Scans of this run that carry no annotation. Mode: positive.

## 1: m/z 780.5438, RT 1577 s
strong (>30%): 171.195 227.227 763.756
medium (5-30%): 227.831 706.953 721.806 763.011
weak (<5%): 431.406 487.466 597.807

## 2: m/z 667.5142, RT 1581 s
strong (>30%): 496.352 580.409
medium (5-30%): 184.073 376.259 440.288 524.347 543.399 667.518
weak (<5%): 146.981 521.422

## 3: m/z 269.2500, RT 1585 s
strong (>30%): 109.088 147.104 213.261 252.150
medium (5-30%): 149.084 152.181 175.919 188.008 227.214 250.201

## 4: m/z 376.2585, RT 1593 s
strong (>30%): 358.376
medium (5-30%): 149.109 193.202 293.339 302.336 316.293 319.359 340.369 357.406 359.370

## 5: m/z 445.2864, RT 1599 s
strong (>30%): 389.224 445.286
weak (<5%): 225.127 333.161

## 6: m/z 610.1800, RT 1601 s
strong (>30%): 221.084 285.009 299.061 355.069
medium (5-30%): 149.044 167.055 239.094 281.050 400.984 418.994

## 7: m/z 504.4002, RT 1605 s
strong (>30%): 321.374 392.384 476.567 487.446
medium (5-30%): 138.143 364.427 377.279 378.301 459.453 486.547

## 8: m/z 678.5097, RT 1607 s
strong (>30%): 184.073 678.514
medium (5-30%): 517.409 557.477 566.389 646.488
weak (<5%): 470.408 524.391 573.472 631.514

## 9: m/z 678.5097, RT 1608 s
strong (>30%): 566.541 646.674
medium (5-30%): 184.115 517.542 524.627 557.662 567.326 573.672 603.650 631.691

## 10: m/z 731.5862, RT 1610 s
strong (>30%): 533.404 619.465 731.591
medium (5-30%): 184.073 465.341 577.466 618.480 645.528
weak (<5%): 466.348 546.411

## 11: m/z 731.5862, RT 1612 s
strong (>30%): 619.709
medium (5-30%): 533.637 618.819 620.505 645.786
weak (<5%): 466.573 532.681 577.721 578.728 644.762

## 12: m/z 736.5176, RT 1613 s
strong (>30%): 171.194 719.767
medium (5-30%): 227.956 487.559 718.903
weak (<5%): 171.924 184.154 199.239 551.696 623.701

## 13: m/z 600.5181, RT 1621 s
strong (>30%): 488.523
medium (5-30%): 376.375 446.520 583.560
weak (<5%): 334.314 487.787 489.244 528.620 582.596 585.689

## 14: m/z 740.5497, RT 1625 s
strong (>30%): 681.679 723.761
medium (5-30%): 303.287 359.402 642.825 653.707 655.363 677.596 682.772 722.752

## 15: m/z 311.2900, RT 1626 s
strong (>30%): 123.167 125.123 179.209 183.180 294.349
medium (5-30%): 81.084 135.158 153.193 213.211 237.252

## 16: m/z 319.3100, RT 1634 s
strong (>30%): 273.299
medium (5-30%): 109.100 123.143 137.093 151.195 189.219 203.238 232.014 300.740 302.329

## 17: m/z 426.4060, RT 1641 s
strong (>30%): 409.493
medium (5-30%): 127.067 366.448 370.445
weak (<5%): 214.265 219.020 354.733 369.453 390.732 396.751

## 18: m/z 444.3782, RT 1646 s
strong (>30%): 427.480
medium (5-30%): 257.298 304.227 318.356 332.405 385.761 399.488 408.495 409.467 428.289

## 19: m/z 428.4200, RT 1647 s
strong (>30%): 319.016 341.078 372.369 393.477 411.498
medium (5-30%): 269.282 353.355 365.449 373.106 383.462

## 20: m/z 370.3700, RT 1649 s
strong (>30%): 329.136 353.383
medium (5-30%): 161.189 194.883 244.283 282.321 286.327 295.196 311.388 314.362

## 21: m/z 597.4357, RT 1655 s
strong (>30%): 579.647 580.620
medium (5-30%): 453.505 534.652 537.587 539.686 541.475 561.501 578.994 581.404

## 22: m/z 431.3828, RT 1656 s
strong (>30%): 312.297
medium (5-30%): 98.984 311.293
weak (<5%): 109.100 151.859 245.155 337.280 339.855 377.314 419.800

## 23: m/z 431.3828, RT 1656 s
strong (>30%): 244.246
medium (5-30%): 173.212 191.243 228.286 245.306 386.228 413.475
weak (<5%): 131.152 174.125 242.952

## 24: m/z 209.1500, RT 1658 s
strong (>30%): 173.222 191.243
medium (5-30%): 81.114 163.200 167.171 192.217
weak (<5%): 99.076 125.158 131.173 152.170

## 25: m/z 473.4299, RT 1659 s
strong (>30%): 417.359 455.550
medium (5-30%): 413.433 415.491 456.441
weak (<5%): 163.183 347.424 361.436 418.380 438.407

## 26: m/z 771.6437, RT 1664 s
strong (>30%): 659.713 712.777 713.792 735.749 753.786 754.659
medium (5-30%): 429.487 630.816 683.682 711.830

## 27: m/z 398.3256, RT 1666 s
strong (>30%): 381.434
medium (5-30%): 379.435
weak (<5%): 111.130 123.083 165.212 191.185 249.296 363.393

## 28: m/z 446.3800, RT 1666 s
strong (>30%): 311.293 312.297 313.300
medium (5-30%): 149.059 176.991 345.236 346.242 360.030
weak (<5%): 137.133 433.844

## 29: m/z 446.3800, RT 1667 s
strong (>30%): 429.918
medium (5-30%): 149.196 317.381 345.401 355.325 383.330 386.401 390.395
weak (<5%): 373.422 400.920

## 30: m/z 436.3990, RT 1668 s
strong (>30%): 313.359 314.387
medium (5-30%): 123.140 310.319 362.395 373.414 399.707 419.429 427.865
weak (<5%): 263.287

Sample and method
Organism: Homo sapiens
Mass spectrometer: LTQ Orbitrap Velos
Preparation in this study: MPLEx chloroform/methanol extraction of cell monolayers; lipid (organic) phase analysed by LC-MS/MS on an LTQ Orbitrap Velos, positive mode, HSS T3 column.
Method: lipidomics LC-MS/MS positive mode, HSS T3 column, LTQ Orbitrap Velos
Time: 12 h
Treatment: icMERS-CoV infection
Material: primary human airway epithelial cells
Data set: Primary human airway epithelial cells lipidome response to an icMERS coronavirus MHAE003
